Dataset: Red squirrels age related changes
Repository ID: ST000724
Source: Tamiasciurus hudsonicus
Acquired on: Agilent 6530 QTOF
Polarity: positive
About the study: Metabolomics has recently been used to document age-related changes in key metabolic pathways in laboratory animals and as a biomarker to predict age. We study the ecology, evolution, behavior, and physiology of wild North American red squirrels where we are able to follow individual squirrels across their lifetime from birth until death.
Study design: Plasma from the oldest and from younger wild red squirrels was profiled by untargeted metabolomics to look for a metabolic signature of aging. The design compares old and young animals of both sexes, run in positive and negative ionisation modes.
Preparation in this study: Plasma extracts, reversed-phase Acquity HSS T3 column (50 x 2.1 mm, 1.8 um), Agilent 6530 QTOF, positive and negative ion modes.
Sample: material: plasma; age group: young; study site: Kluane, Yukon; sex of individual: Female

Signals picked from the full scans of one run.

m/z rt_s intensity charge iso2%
840.572 1394 4.2e3 1 -
856.568 1394 4.2e3 1 40
790.559 1394 4.2e3 1 -
682.523 1394 4.2e3 - -
924.716 1394 3.7e3 1 -
808.584 1394 3.4e3 1 -
546.356 1395 8.0e3 - -
434.211 1395 4.9e3 - -
427.262 1395 4.9e3 - -
597.443 1395 4.7e3 - -
829.723 1395 4.3e3 1 -
518.325 1395 3.2e3 - -
182.630 1395 7.4e3 - -
796.547 1395 4.9e3 1 37
585.267 1398 3.8e3 1 -
584.261 1398 3.3e3 - -
433.266 1398 5.8e3 - -
538.387 1398 5.5e3 - -
583.256 1398 5.0e3 - -
675.673 1398 4.5e3 - -
607.257 1398 3.9e3 1 -
585.273 1398 3.7e3 1 -
349.243 1399 1.6e4 1 -
309.694 1399 1.0e4 2 -
409.328 1399 6.3e3 - -
611.432 1399 5.1e3 1 -
355.260 1399 4.7e3 - -
433.325 1399 3.9e3 - -
464.839 1399 3.7e3 - -
390.268 1399 3.6e3 - -
310.200 1399 3.2e3 - -
647.481 1399 3.1e3 - -
392.240 1399 9.9e3 - -
687.551 1399 6.2e3 1 -
406.229 1399 3.3e3 - -
401.342 1400 6.3e3 - -
553.409 1400 5.1e3 1 -
630.374 1400 3.5e3 - -
313.254 1401 7.2e3 - -
383.239 1401 3.5e3 1 -
371.164 1401 3.5e3 - -
352.253 1402 5.9e3 2 -
606.451 1402 8.4e3 1 17
647.507 1402 3.8e3 - -
421.326 1402 3.4e3 - -
289.251 1403 6.6e3 - -
315.245 1403 8.2e3 2 -
802.593 1403 6.3e3 1 -
290.238 1404 1.8e4 2 -
155.110 1404 1.5e4 2 -
271.262 1404 1.4e4 1 -
310.750 1404 9.2e3 2 -
369.352 1404 5.6e3 1 -
293.245 1404 5.4e3 1 -
425.365 1404 4.5e3 2 -
816.577 1404 3.3e3 1 -
517.336 1404 3.2e3 - -
196.135 1404 8.7e3 2 -
673.530 1404 6.5e3 1 16
789.611 1404 3.4e3 1 -
719.567 1405 4.4e3 - -
842.590 1405 3.1e3 1 32
447.344 1407 8.3e3 - -
829.726 1407 4.1e3 1 -
419.317 1408 6.4e3 1 -
571.398 1408 4.1e3 - -
661.527 1409 7.4e3 1 -
742.507 1409 5.5e3 - -
393.307 1409 3.3e3 - -
319.260 1410 8.0e3 - -
691.539 1410 5.6e3 1 -
464.889 1410 4.0e3 - -
265.251 1410 3.8e3 - -
594.449 1410 1.7e4 1 11
718.502 1410 1.1e4 - -
541.355 1411 6.7e3 1 -
369.348 1411 5.3e3 - -
347.295 1411 1.0e4 - -
525.364 1411 6.0e3 1 -
193.125 1411 3.6e3 - -
369.277 1412 1.5e4 1 -
741.553 1412 7.3e3 - -
364.320 1412 4.6e3 - -
615.431 1413 3.5e3 - -
98.962 1413 3.2e3 - -
818.593 1414 3.2e3 1 -
186.981 1414 1.8e4 1 -
671.575 1414 6.4e3 1 -
608.465 1414 5.2e3 1 -
147.953 1414 3.4e3 - -
185.988 1414 3.4e3 - -
717.556 1415 3.8e3 1 -
455.316 1415 6.6e3 1 -
116.986 1415 6.0e3 - -
421.327 1415 4.1e3 - -
142.990 1416 6.6e3 - -
159.982 1416 6.0e3 - -
829.724 1416 5.4e3 1 25
176.953 1416 4.1e3 - -
479.375 1416 3.8e3 - -
140.995 1416 1.5e4 - -
905.755 1416 4.7e3 1 -
143.030 1416 4.1e3 - -
139.983 1416 3.5e3 - -
188.979 1416 3.3e3 - -
99.969 1417 1.9e4 - -
445.368 1417 6.4e3 1 16
824.578 1417 3.6e3 1 -
723.505 1417 3.5e3 - -
174.958 1417 6.7e3 - -
579.441 1417 4.6e3 1 -
126.986 1417 4.0e3 - -
756.562 1417 3.3e3 - -
141.960 1418 1.4e4 - -
101.965 1418 7.2e3 - -
182.631 1418 4.8e3 - -
113.976 1418 3.9e3 - -
425.340 1418 3.8e3 1 -
323.293 1419 7.0e3 1 -
181.124 1419 6.0e3 2 -
138.972 1419 4.5e3 - -
451.285 1420 1.6e4 1 -
705.554 1420 9.5e3 1 18
392.283 1420 5.5e3 - -
410.258 1420 4.9e3 - -
772.548 1420 3.6e3 - -
205.988 1420 3.3e3 - -
351.258 1420 7.0e3 - -
727.537 1420 5.8e3 1 -
794.533 1420 4.1e3 1 -
196.645 1420 3.5e3 - -
770.513 1420 3.2e3 1 -
357.250 1421 1.0e4 2 -
748.548 1421 3.5e3 - -
167.009 1421 4.8e3 - -
155.003 1421 3.2e3 - -
555.369 1422 6.7e3 - -
323.710 1423 1.3e4 2 -
127.957 1423 1.0e4 - -
182.969 1423 6.9e3 - -
437.360 1424 6.1e3 1 -
899.715 1424 3.1e3 - -
728.525 1425 5.4e3 1 41
379.245 1426 1.2e4 2 -
720.529 1426 6.5e3 2 -
380.244 1426 6.1e3 - -
750.528 1426 5.3e3 - -
781.509 1426 5.0e3 - -
378.246 1426 4.4e3 2 -
820.548 1426 4.3e3 1 81
791.528 1426 3.9e3 1 -
785.517 1426 3.9e3 - -
497.364 1427 1.6e4 1 10
641.407 1427 1.6e4 1 15
848.575 1427 4.0e3 - -
778.538 1427 1.9e4 - -
800.525 1427 1.7e4 1 21
798.552 1427 5.8e3 - -
884.609 1427 4.2e3 1 -
408.750 1427 3.9e3 - -
650.511 1427 3.2e3 1 -
774.566 1428 1.9e4 1 -
743.570 1428 1.3e4 1 17
406.759 1428 5.4e3 - -
380.767 1428 3.3e3 - -
173.961 1429 8.4e3 - -
182.969 1429 7.0e3 - -
133.930 1429 4.4e3 - -
214.988 1429 3.5e3 - -
581.454 1429 7.0e3 - -
599.435 1429 5.1e3 - -
738.545 1429 4.7e3 1 -
877.725 1430 1.6e4 1 -
899.711 1430 4.3e3 - -
169.984 1430 6.7e3 - -
776.524 1432 1.1e4 1 -
779.538 1432 1.0e4 - -
784.516 1432 7.3e3 - -
393.757 1432 6.2e3 2 -
769.504 1432 4.7e3 - -
373.244 1432 4.6e3 2 -
559.896 1432 4.0e3 - -
741.549 1432 1.1e4 1 -
850.541 1432 5.0e3 1 -
773.513 1432 3.9e3 - -
379.262 1432 3.8e3 2 -
481.369 1433 4.1e3 1 -
822.552 1433 3.6e3 - -
719.569 1433 1.7e4 1 -
828.556 1434 1.3e4 1 20
169.125 1434 9.0e3 - -
762.559 1434 4.2e3 - -
727.573 1434 1.1e4 1 14
318.771 1434 4.6e3 - -
338.781 1434 4.6e3 - -
210.151 1434 3.9e3 - -
724.530 1434 3.5e3 1 -
566.413 1435 1.2e4 - -
592.461 1435 1.2e4 1 -
442.321 1435 1.1e4 2 -
425.340 1435 1.1e4 1 -
322.679 1435 1.0e4 2 -
299.295 1435 8.4e3 - -
620.491 1435 7.8e3 1 -
585.361 1435 5.5e3 1 -
682.481 1435 3.5e3 - -
848.558 1435 3.4e3 1 -
524.372 1435 3.3e3 1 -
343.191 1435 3.1e3 - -
74.097 1435 3.1e3 - -
293.178 1435 1.7e4 2 -
839.565 1435 5.5e3 2 -
323.679 1435 4.2e3 2 -
750.551 1435 4.1e3 1 -
841.063 1435 4.0e3 2 -
575.861 1435 3.5e3 - -
831.577 1436 6.7e3 2 -
631.354 1436 5.2e3 - -
313.689 1436 4.8e3 2 -
649.329 1436 4.6e3 1 51
627.340 1436 3.3e3 1 51
558.378 1436 9.2e3 2 -
434.324 1436 5.6e3 2 -
823.573 1436 5.2e3 2 -
622.481 1436 3.5e3 1 -
568.367 1436 3.3e3 2 -
562.449 1436 3.1e3 1 -
314.682 1437 8.2e3 2 -
615.359 1437 6.9e3 1 19
824.567 1437 5.9e3 2 -
559.373 1437 5.6e3 2 -
550.880 1437 5.2e3 2 -
816.078 1437 3.9e3 2 -
315.679 1437 3.7e3 2 -
626.330 1437 3.6e3 - -
672.339 1437 3.3e3 1 -
633.334 1437 8.6e3 1 52
752.521 1438 1.5e4 1 -
421.753 1438 4.4e3 2 -
384.746 1438 4.3e3 2 -
826.539 1438 1.8e4 1 -
764.523 1438 8.2e3 1 -
674.950 1438 6.8e3 2 -
683.942 1438 3.1e3 2 -
500.315 1439 5.7e3 1 -
337.165 1439 3.7e3 - -
726.544 1439 9.7e3 1 23
715.575 1439 6.0e3 1 -
748.527 1439 4.8e3 - -
769.559 1439 3.1e3 - -
799.525 1440 1.2e4 2 -
418.740 1440 1.1e4 2 -
502.331 1440 5.5e3 1 -
808.519 1440 5.2e3 2 -
615.264 1440 6.7e3 1 -
419.740 1440 5.9e3 2 -
864.506 1440 5.4e3 1 28
738.516 1440 5.2e3 1 -
882.482 1440 5.0e3 1 71
613.249 1440 4.9e3 1 -
417.740 1440 4.2e3 2 -
921.483 1440 3.5e3 1 47
870.522 1441 6.8e3 1 -
702.543 1441 6.6e3 - -
724.529 1441 4.3e3 - -
860.496 1442 1.0e4 1 45
901.726 1442 1.0e4 1 24
176.953 1442 3.4e3 - -
877.722 1442 6.9e3 1 -
854.568 1443 1.7e4 1 21
876.551 1443 1.2e4 1 -
810.565 1443 4.3e3 - -
589.248 1443 3.4e3 1 -
761.031 1443 5.7e3 2 -
476.316 1443 3.8e3 1 -
764.044 1443 3.2e3 2 -
691.578 1443 3.2e3 1 -
814.535 1444 5.1e3 1 -
798.513 1444 1.3e4 - -
381.251 1444 7.0e3 1 -
399.763 1444 4.8e3 2 -
749.036 1444 4.2e3 2 -
792.552 1445 1.2e4 1 -
776.578 1445 1.1e4 1 -
401.266 1445 8.9e3 - -
757.032 1445 3.9e3 - -
731.533 1445 1.4e4 2 -
379.253 1445 4.8e3 2 -
731.035 1445 4.3e3 - -
728.029 1445 3.8e3 1 59
728.553 1446 6.9e3 - -
400.765 1446 2.0e4 - -
401.764 1446 9.7e3 2 -
381.751 1446 3.4e3 - -
380.252 1447 1.4e4 2 -
397.265 1447 4.1e3 - -
434.760 1447 6.5e3 2 -
787.530 1447 5.9e3 - -
786.042 1447 4.9e3 2 -
403.755 1448 7.0e3 - -
774.042 1449 9.9e3 2 -
777.048 1449 3.8e3 1 -
182.969 1449 3.6e3 - -
784.029 1449 3.5e3 1 -
526.332 1449 3.2e3 1 -
431.750 1449 7.2e3 2 -
361.169 1449 6.5e3 1 39
432.748 1449 3.7e3 2 -
430.749 1449 3.7e3 2 -
890.521 1449 3.1e3 1 24
825.542 1450 1.2e4 2 -
502.332 1450 1.1e4 1 10
834.530 1450 6.3e3 2 -
810.559 1450 5.7e3 - -
804.027 1450 3.2e3 - -
766.537 1450 1.9e4 1 -
800.536 1450 7.7e3 2 -
764.527 1450 7.2e3 1 -
804.042 1450 4.2e3 - -
391.752 1450 3.7e3 2 -
813.545 1451 6.1e3 - -
810.033 1451 3.1e3 - -
759.561 1452 1.7e4 1 -
797.523 1454 6.8e3 2 -
407.740 1454 4.6e3 2 -
740.528 1454 1.2e4 1 15
406.740 1454 8.2e3 2 -
775.530 1454 7.6e3 2 -
785.012 1454 3.9e3 - -
419.252 1454 3.7e3 - -
762.529 1455 4.8e3 - -
337.166 1455 4.6e3 - -
751.572 1455 1.4e4 1 14
788.535 1455 1.3e4 2 -
792.040 1455 6.6e3 1 18
384.272 1455 4.4e3 2 -
811.530 1455 4.1e3 1 -
678.542 1455 4.0e3 1 -
367.337 1455 3.7e3 - -
367.335 1456 5.1e3 1 -
803.557 1456 3.8e3 - -
285.133 1456 3.2e3 - -
840.512 1456 3.1e3 1 -
615.262 1456 5.9e3 1 -
101.965 1456 5.1e3 - -
159.982 1456 3.6e3 - -
824.559 1456 3.5e3 1 -
174.958 1456 3.3e3 - -
84.960 1457 2.0e4 - -
145.954 1457 1.4e4 1 13
794.566 1457 1.2e4 1 33
140.995 1457 1.0e4 - -
141.960 1457 9.4e3 - -
127.957 1457 7.7e3 - -
173.961 1457 5.2e3 - -
142.990 1457 4.0e3 - -
878.563 1457 3.6e3 1 56
138.972 1457 3.3e3 - -
116.986 1457 3.2e3 - -
884.497 1457 3.1e3 1 82
754.537 1457 1.6e4 1 -
99.969 1457 1.0e4 - -
811.028 1457 4.4e3 - -
385.755 1457 4.3e3 2 -
182.969 1457 4.1e3 - -
866.523 1457 3.7e3 1 26
418.748 1457 3.5e3 - -
792.550 1458 1.1e4 1 -
419.749 1458 1.0e4 2 -
802.547 1458 7.7e3 - -
766.561 1458 6.2e3 - -
810.544 1458 5.3e3 1 -
786.569 1458 3.5e3 - -
727.573 1458 1.7e4 1 -
816.549 1458 8.5e3 2 -
372.272 1458 6.1e3 2 -
420.748 1458 5.0e3 1 -
504.345 1459 3.5e3 1 -
813.541 1459 1.3e4 2 -
822.528 1459 5.7e3 2 -
431.750 1460 5.1e3 - -
856.582 1461 1.2e4 1 19
825.541 1461 9.7e3 2 -
835.552 1461 5.5e3 - -
835.030 1461 4.5e3 1 39
385.168 1461 4.2e3 - -
430.748 1461 3.8e3 2 -
854.567 1461 1.5e4 1 -
739.573 1461 5.0e3 - -
478.330 1462 1.2e4 1 -
591.262 1462 5.4e3 1 12
432.754 1462 3.5e3 - -
815.041 1462 4.7e3 1 -
361.167 1462 4.5e3 - -
801.542 1463 1.3e4 2 -
811.028 1463 5.6e3 1 15
777.540 1470 1.2e4 2 -
786.535 1470 6.0e3 - -
716.521 1470 5.8e3 1 -
787.027 1470 5.1e3 2 -
